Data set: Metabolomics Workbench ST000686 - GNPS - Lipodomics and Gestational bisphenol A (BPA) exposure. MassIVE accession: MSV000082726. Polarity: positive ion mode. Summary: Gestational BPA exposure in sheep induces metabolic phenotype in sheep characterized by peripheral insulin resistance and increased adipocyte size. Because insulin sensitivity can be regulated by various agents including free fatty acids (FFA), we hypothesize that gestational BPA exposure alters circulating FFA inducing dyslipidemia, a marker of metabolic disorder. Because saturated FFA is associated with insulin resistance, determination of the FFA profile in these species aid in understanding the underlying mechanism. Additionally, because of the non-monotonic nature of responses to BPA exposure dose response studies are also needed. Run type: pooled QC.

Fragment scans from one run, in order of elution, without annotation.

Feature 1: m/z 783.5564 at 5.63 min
peak_mz	rel. int.
184.0730	1000
185.0771	199
186.0773	126
187.0794	31
219.1769	51
220.1777	60
260.1664	59
346.1771	38
347.1844	32
521.3420	39
565.3566	51
723.5392	68
724.5192	57
725.5490	95
753.9841	31
754.0461	31
765.5668	82
780.5577	76

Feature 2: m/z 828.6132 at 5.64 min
peak_mz	rel. int.
184.0736	294
185.0780	30
769.4753	44
810.6030	1000
828.6116	836

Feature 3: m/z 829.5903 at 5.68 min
peak_mz	rel. int.
184.0727	118
185.0762	20
219.1745	15
811.6055	460
829.5944	1000

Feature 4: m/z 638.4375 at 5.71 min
peak_mz	rel. int.
88.1121	84
271.2068	34
279.1162	54
335.1787	66
453.1223	64
509.1869	261
565.2486	164
621.3110	1000
638.4348	314

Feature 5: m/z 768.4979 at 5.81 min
peak_mz	rel. int.
162.9550	26
184.0729	529
415.2566	16
554.4980	17
579.5234	17
585.5096	58
627.5309	67
709.4224	220
709.5061	47
750.5434	46
768.4956	1000

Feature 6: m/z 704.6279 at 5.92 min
peak_mz	rel. int.
125.0003	69
184.0732	1000
185.0756	427
686.5694	99
702.3160	46

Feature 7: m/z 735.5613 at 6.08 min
peak_mz	rel. int.
184.0721	60
185.0764	24
280.2630	14
462.8043	19
475.8066	24
502.5024	49
520.5137	50
521.4974	20
522.5216	43
528.5114	93
542.4954	290
546.5236	73
552.5342	242
656.4390	15
666.4868	136
676.5299	418
682.4566	35
706.0226	107
708.4651	47
725.5573	40
733.1948	56
735.5632	1000

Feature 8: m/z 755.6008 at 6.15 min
peak_mz	rel. int.
146.9820	65
184.0731	583
550.4922	83
568.5046	24
571.4706	42
572.4734	235
695.4650	26
696.4683	347
755.6041	1000

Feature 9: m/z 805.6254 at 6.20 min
peak_mz	rel. int.
184.0735	744
600.5092	29
621.4857	33
622.4904	172
746.4840	195
803.9733	23
805.6230	1000

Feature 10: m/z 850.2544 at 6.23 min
peak_mz	rel. int.
184.0737	154
223.0645	35
266.9990	44
281.0522	123
297.0862	46
299.0639	36
339.0428	14
341.0177	75
355.0715	443
359.0278	38
371.1034	376
389.1148	24
415.0366	25
415.0516	17
429.0896	205
445.1208	266
463.1374	26
503.1100	81
519.1434	54
577.1295	32
593.1637	14
815.2039	32
815.2219	109
832.5851	82
850.2537	1000

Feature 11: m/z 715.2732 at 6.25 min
peak_mz	rel. int.
184.0734	972
185.0729	130
574.4883	1000
574.5314	72

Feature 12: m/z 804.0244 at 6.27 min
peak_mz	rel. int.
146.9818	54
184.0735	73
599.5043	92
621.4865	927
745.4780	1000
801.9627	37

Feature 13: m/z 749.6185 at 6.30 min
peak_mz	rel. int.
124.9984	32
184.0728	669
608.5151	24
749.6185	1000

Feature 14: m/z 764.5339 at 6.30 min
peak_mz	rel. int.
184.0731	61
579.5367	562
623.5060	1000
764.5328	766

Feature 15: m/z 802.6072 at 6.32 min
peak_mz	rel. int.
124.9995	41
184.0726	533
219.1738	18
478.3266	37
496.3376	30
526.3264	38
674.4279	21
782.5722	116
802.5961	1000

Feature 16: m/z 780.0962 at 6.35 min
peak_mz	rel. int.
146.9814	110
184.0732	233
575.5048	202
597.4868	768
721.4800	1000
758.5738	46
778.0353	51

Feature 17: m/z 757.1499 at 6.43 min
peak_mz	rel. int.
184.0728	1000
185.0762	82

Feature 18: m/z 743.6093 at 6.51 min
peak_mz	rel. int.
184.0732	320
601.5193	70
602.5242	1000
743.6038	705

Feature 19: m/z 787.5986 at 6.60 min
peak_mz	rel. int.
184.0734	248
185.0763	106
186.0777	78
187.0803	10
785.0607	11
787.5971	1000

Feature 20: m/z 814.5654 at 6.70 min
peak_mz	rel. int.
146.9816	47
184.0733	555
185.0769	136
186.0774	138
187.0830	32
609.5202	35
631.5081	290
755.4993	1000

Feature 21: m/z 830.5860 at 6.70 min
peak_mz	rel. int.
146.9813	53
184.0729	158
625.5228	80
647.5026	921
771.4971	1000
772.5895	105

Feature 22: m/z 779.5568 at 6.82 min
peak_mz	rel. int.
86.0974	5
184.0730	13
337.2763	6
445.2733	8
478.2616	5
478.3309	97
479.3346	12
491.3015	9
504.2747	8
504.3453	132
505.3487	16
577.5197	48
578.5222	11
596.5371	87
607.5648	8
638.4319	10
638.5499	13
651.4394	47
651.9384	20
666.2823	17
720.5302	135
739.4641	18
740.4644	5
750.0464	7
772.5140	8
777.0891	10
779.5601	1000

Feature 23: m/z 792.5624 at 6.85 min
peak_mz	rel. int.
184.0736	1000
526.3300	36
607.5688	41
651.5366	853

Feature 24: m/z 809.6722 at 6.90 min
peak_mz	rel. int.
184.0738	1000
626.5221	30
750.5140	39

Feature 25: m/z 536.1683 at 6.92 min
peak_mz	rel. int.
147.0650	165
149.0462	84
221.0834	84
265.0220	45
281.0516	1000
299.0633	248
326.9674	172
341.0207	91
344.9767	70
359.0287	38
415.0357	332
503.1079	414
519.1380	267
536.1669	958

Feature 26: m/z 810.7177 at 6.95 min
peak_mz	rel. int.
86.0980	35
125.0006	74
184.0732	1000
184.9569	71
524.3722	43
807.9965	119

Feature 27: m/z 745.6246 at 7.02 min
peak_mz	rel. int.
184.0741	338
603.5371	77
604.5415	1000
745.6155	676

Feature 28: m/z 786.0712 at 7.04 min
peak_mz	rel. int.
86.0980	31
125.0005	69
184.0737	1000
524.3732	49
784.0745	128

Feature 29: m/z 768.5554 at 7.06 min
peak_mz	rel. int.
184.0735	68
341.3062	121
627.5367	1000
768.5602	609

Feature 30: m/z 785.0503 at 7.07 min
peak_mz	rel. int.
184.0729	1000
185.0768	116
627.5381	46
785.0557	83

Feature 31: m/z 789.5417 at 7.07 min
peak_mz	rel. int.
184.0738	1000
185.0766	452
186.0780	320
187.0805	43
787.0704	45

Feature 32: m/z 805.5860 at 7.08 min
peak_mz	rel. int.
184.0729	31
185.0763	8
443.2593	6
447.2902	5
502.2647	6
502.3287	136
503.3355	20
504.3130	12
504.3452	7
506.2917	8
506.3609	109
507.3654	14
603.5343	50
604.5379	12
622.4888	9
622.5529	9
663.4376	51
663.9415	16
664.2677	12
664.5754	7
665.4540	18
665.9537	7
746.5217	20
765.4754	18
787.6132	11
802.9967	16
805.5759	1000

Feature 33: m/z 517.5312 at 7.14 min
peak_mz	rel. int.
264.2689	910
265.2726	1000

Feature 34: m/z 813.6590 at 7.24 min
peak_mz	rel. int.
125.0001	63
184.0733	1000
185.0758	388
811.0045	99

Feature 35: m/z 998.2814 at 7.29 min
peak_mz	rel. int.
184.0722	26
221.0870	20
223.0623	27
266.9983	25
281.0514	51
295.1057	14
297.0836	27
299.0615	35
341.0201	111
355.0699	262
359.0308	15
371.1032	255
373.0868	9
429.0896	222
445.1225	204
503.1075	114
519.1432	41
593.1601	25
651.1446	18
663.5385	15
725.1687	21
963.2570	117
963.2947	24
995.0659	14
998.2940	1000

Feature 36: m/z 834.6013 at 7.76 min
peak_mz	rel. int.
146.9804	9
184.0733	52
611.5918	5
629.5509	12
638.5858	56
650.5870	7
651.5348	75
651.5878	71
762.5803	50
774.5756	7
775.5286	83
775.5827	106
821.6531	26
831.9026	5
834.6040	1000

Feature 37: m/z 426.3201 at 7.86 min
peak_mz	rel. int.
86.0969	7
93.0748	26
118.9200	21
136.9312	14
162.9460	178
166.0648	7
180.9572	29
184.0734	17
222.0197	33
235.1277	11
240.0295	12
240.0582	8
264.2688	142
265.2666	12
285.1909	15
294.1937	12
294.6853	6
301.1822	6
307.2042	16
347.2277	10
400.1882	7
404.3208	18
417.3163	169
417.8169	61
426.3206	1000

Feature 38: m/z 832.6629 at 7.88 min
peak_mz	rel. int.
184.0730	19
517.8563	8
586.5959	9
604.6068	7
612.6064	25
613.6160	8
626.5860	81
630.6179	40
631.6160	8
649.5174	28
691.6249	8
750.5747	72
773.5126	30
773.5847	8
792.5643	8
803.1199	26
803.6292	18
809.6572	16
832.6623	1000

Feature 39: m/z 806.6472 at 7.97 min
peak_mz	rel. int.
184.0734	60
361.2732	23
387.2915	21
420.3232	7
446.3407	14
586.5938	11
601.5200	8
604.6035	19
623.5039	29
665.5909	10
747.4912	36
777.1108	12
777.6110	12
804.0327	7
806.6490	1000

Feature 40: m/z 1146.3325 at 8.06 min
peak_mz	rel. int.
184.0725	10
221.0888	5
239.0919	7
266.9985	14
281.0520	27
285.0074	8
297.0841	9
299.0624	11
341.0226	24
355.0720	166
359.0290	6
369.1252	6
371.1027	143
415.0362	13
429.0899	122
445.1223	117
503.1118	48
519.1424	20
577.1310	8
593.1577	12
835.6583	9
839.6893	8
1095.2852	5
1111.2983	87
1142.6471	20
1146.3319	1000
